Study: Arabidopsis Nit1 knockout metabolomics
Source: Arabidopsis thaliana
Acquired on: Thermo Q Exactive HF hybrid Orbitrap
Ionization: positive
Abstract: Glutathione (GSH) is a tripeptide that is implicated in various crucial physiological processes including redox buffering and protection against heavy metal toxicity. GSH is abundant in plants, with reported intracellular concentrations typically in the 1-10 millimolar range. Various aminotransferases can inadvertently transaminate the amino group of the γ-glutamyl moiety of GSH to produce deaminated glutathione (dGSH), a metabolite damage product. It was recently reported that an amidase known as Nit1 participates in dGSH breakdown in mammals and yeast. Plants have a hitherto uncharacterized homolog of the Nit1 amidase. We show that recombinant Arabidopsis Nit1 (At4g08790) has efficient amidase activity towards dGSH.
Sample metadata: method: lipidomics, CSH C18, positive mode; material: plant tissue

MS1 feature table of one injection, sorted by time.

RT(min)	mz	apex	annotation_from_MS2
4.30	775.538	9.5e6
4.31	797.518	2.6e7
4.31	836.556	1.9e7
4.31	793.633	6.9e6
4.31	744.545	4.6e6
4.33	573.489	1.0e8
4.33	742.540	3.9e7	C41H76NO8P [M+H]+
4.33	745.503	2.9e7	C40H74O10P+
4.33	850.597	4.2e6
4.34	762.529	1.1e8	PG 34:3, C40H73O10P [M+NH4]+
4.34	820.596	1.1e7
4.35	575.504	7.3e7
4.35	852.561	4.9e7	PI 34:2, C43H79O13P [M+NH4]+
4.35	806.571	3.6e7	C46H81NO8P+
4.35	835.535	2.8e7	C43H79O13P [M+H]+
4.37	738.509	4.5e8	PE 36:5, C41H72NO8P [M+H]+
4.37	184.624	4.7e6
4.37	982.648	3.0e7
4.37	768.555	1.9e7
4.37	752.523	4.0e6
4.38	754.540	1.8e7
4.38	816.517	5.1e6
4.39	987.603	1.0e7
4.40	730.540	4.6e7	C40H77NO8P+
4.40	822.566	4.7e6	C46H80NO9P [M+H]+
4.44	279.159	2.8e7
4.44	760.516	5.8e6	C40H75NO10P+
4.44	205.086	4.7e6	C12H13O3+
4.45	130.159	1.3e7	C8H20N+
4.47	149.024	2.0e7	C8H5O3+
4.47	186.058	1.1e7
4.47	391.285	6.1e6
4.47	742.548	5.3e6
4.49	730.540	2.4e7	C40H77NO8P+
4.49	769.500	7.2e6	C40H75O10P [M+Na]+
4.50	872.602	1.7e7
4.50	846.587	1.7e7
4.50	794.571	1.3e7	C45H80NO8P [M+H]+
4.50	792.572	8.4e6
4.50	602.479	7.0e6	DG 34:6, C37H60O5 [M+NH4]+
4.50	764.545	1.7e8	PG 34:2, C40H75O10P [M+NH4]+
4.50	575.504	1.4e8
4.50	747.519	4.1e7	C40H75O10P [M+H]+
4.55	773.518	1.4e7
4.55	742.548	9.9e6
4.55	778.537	8.5e6	C42H78NO8P [M+Na]+
4.56	768.562	1.6e8
4.56	589.484	1.6e7	C37H65O5+
4.57	756.555	2.3e9	PC 34:3, C42H78NO8P [M+H]+
4.57	189.135	2.5e7
4.57	189.386	1.1e7
4.57	189.391	7.2e6
4.57	189.141	1.5e7
4.58	313.274	5.2e6	C19H37O3+
4.59	932.632	2.5e8
4.59	335.258	6.2e6	C21H35O3+
4.61	782.571	1.7e9
4.61	591.499	2.4e7
4.61	195.639	1.7e7
4.61	935.642	9.1e6
4.61	195.890	8.5e6
4.62	195.645	1.1e7
4.62	195.896	5.2e6
4.62	812.556	6.0e6	SQDG 32:0, C41H78O12S [M+NH4]+
4.64	804.553	5.0e6
4.65	958.647	3.0e7
4.66	615.499	3.7e7	C39H67O5+
4.67	794.578	3.0e8
4.67	549.488	4.3e7	C35H65O4+
4.67	738.529	2.8e7	PG 32:1, C38H73O10P [M+NH4]+
4.67	799.534	1.6e7
4.67	721.503	9.2e6	C38H73O10P [M+H]+
4.67	822.611	5.7e6
4.68	554.515	6.0e6	C34H68NO4+
4.69	716.568	4.2e7	C40H78NO9+
4.69	744.555	3.8e7	C41H78NO8P [M+H]+
4.69	838.572	7.1e6
4.73	714.508	4.6e8	PE 34:3, C39H72NO8P [M+H]+
4.73	178.624	4.7e6
4.74	808.586	8.0e7
4.74	764.544	2.4e7	PG 34:2, C40H75O10P [M+NH4]+
4.74	575.504	2.1e7
4.74	747.518	6.0e6	C40H76O10P+
4.74	728.524	5.8e6	C40H75NO8P+
4.75	740.524	3.9e8	PE 36:4, C41H74NO8P [M+H]+
4.75	984.663	4.8e6
4.75	185.127	4.1e6
4.77	569.436	5.2e6	C40H57O2+
4.77	149.024	2.0e7	C8H5O3+
4.77	770.570	2.0e7	C43H80NO8P [M+H]+
4.77	577.520	4.9e6
4.78	820.595	2.1e7
4.78	784.547	6.2e6
4.78	392.778	4.8e6
4.80	399.363	1.5e7
4.80	130.159	1.4e7	C8H20N+
4.80	825.550	1.3e7
4.80	762.505	5.4e6	C41H74NO8P [M+Na]+
4.81	279.159	3.5e7
4.81	149.024	2.4e7	C8H5O3+
4.81	391.285	7.0e6
4.81	205.086	5.5e6	C12H13O3+
4.82	905.508	8.9e6
4.83	702.508	4.1e6	PE 33:2, C38H72NO8P [M+H]+
4.85	551.504	3.5e7	C35H67O4+
4.85	745.500	6.3e6	C38H75O10P [M+Na]+
4.87	770.571	5.6e7	C43H80NO8P [M+H]+
4.87	740.546	2.3e7	C38H79NO10P+
4.87	723.519	7.2e6	C38H75O10P [M+H]+
4.87	186.058	1.1e7
4.87	951.603	6.6e6
4.87	766.538	6.2e6	PE 38:5, C43H76NO8P [M+H]+
4.87	946.647	5.3e6
4.89	141.001	4.0e6
4.90	554.515	4.0e6
4.90	732.555	5.1e7
4.90	796.586	1.9e7	C45H83NO8P+
4.92	771.516	5.8e6
4.93	577.520	7.6e7	C37H69O4+
4.93	766.560	6.9e7	PG 34:1, C40H77O10P [M+NH4]+
4.93	749.534	1.8e7	C40H77O10P [M+H]+
4.93	808.594	5.1e6
4.94	466.535	1.5e7
4.95	781.557	4.7e6
4.97	758.571	2.6e9	PC 34:2, C42H80NO8P [M+H]+
4.97	189.639	2.7e7
4.97	189.890	1.2e7
4.97	189.645	1.9e7
4.97	313.274	9.1e6	C19H37O3+
4.97	189.895	8.2e6
4.98	337.274	6.7e6	C21H37O3+
4.98	575.505	4.0e6
5.00	934.647	1.0e8
5.00	717.591	8.1e6
5.00	630.510	1.7e7	DG 36:6, C39H64O5 [M+NH4]+
5.01	780.552	9.9e6	C42H80NO8P [M+Na]+
5.01	939.602	6.8e6
5.01	887.496	5.0e6
5.02	728.524	4.5e6
5.04	591.499	1.5e7
5.04	874.618	9.3e6
5.05	784.586	9.4e8
5.05	770.579	1.1e8
5.05	196.143	1.0e7
5.05	196.149	6.3e6
5.05	196.394	4.6e6
5.06	413.378	5.6e7
5.06	796.594	5.2e7
5.06	806.568	1.3e7
5.06	775.534	1.2e7
5.06	960.663	4.7e6
5.07	617.515	6.2e6	C39H69O5+
5.08	130.159	1.4e7	C8H20N+
5.09	149.024	2.0e7	C8H5O3+
5.09	801.550	3.2e7
5.11	744.555	5.1e6
5.13	810.602	6.8e7	C46H84NO8P [M+H]+
5.14	716.524	7.6e8	PE 34:2, C39H74NO8P [M+H]+
5.14	746.570	9.0e6
5.14	179.128	8.0e6
5.14	730.539	7.8e6	C40H77NO8P+
5.14	575.504	6.2e6
5.14	179.133	5.0e6
5.17	784.587	5.7e8
5.17	196.143	5.9e6
5.17	196.149	3.9e6
5.18	960.663	3.2e7
5.18	806.568	4.2e6
5.20	742.539	6.3e7	PE 36:3, C41H76NO8P [M+H]+
5.20	965.618	1.9e7
5.20	822.610	6.1e6
5.21	149.024	2.1e7	C8H5O3+
5.22	919.559	8.8e6
5.24	430.381	1.6e7
5.24	429.373	7.4e6	C29H49O2+
5.24	766.561	4.5e6	PG 34:1, C40H77O10P [M+NH4]+
5.27	906.516	6.1e6
5.27	907.524	2.5e8
5.28	577.520	5.1e6	C37H69O4+
5.30	772.586	3.1e7	C43H82NO8P [M+H]+
5.30	929.505	1.1e7
5.30	768.555	3.2e7
5.30	397.384	2.0e7
5.30	716.524	7.4e6	PE 34:2, C39H74NO8P [M+H]+
5.30	784.550	4.4e6
5.32	742.540	1.5e8	PE 36:3, C41H76NO8P [M+H]+
5.32	889.513	2.1e7
5.32	798.602	2.0e7	C45H85NO8P+
5.32	764.522	6.5e6	C41H76NO8P [M+Na]+
5.32	905.581	6.3e6
5.32	606.510	6.3e6	DG 34:4, C37H64O5 [M+NH4]+
5.33	784.592	5.9e6
5.34	789.550	7.0e6
5.36	734.571	8.9e6
5.38	915.603	1.2e7
5.38	910.648	4.9e6
5.40	637.481	2.8e7	C39H66O5 [M+Na]+
5.40	660.558	6.7e6
5.41	632.526	7.9e7	DG 36:5, C39H66O5 [M+NH4]+
5.42	782.568	9.5e6
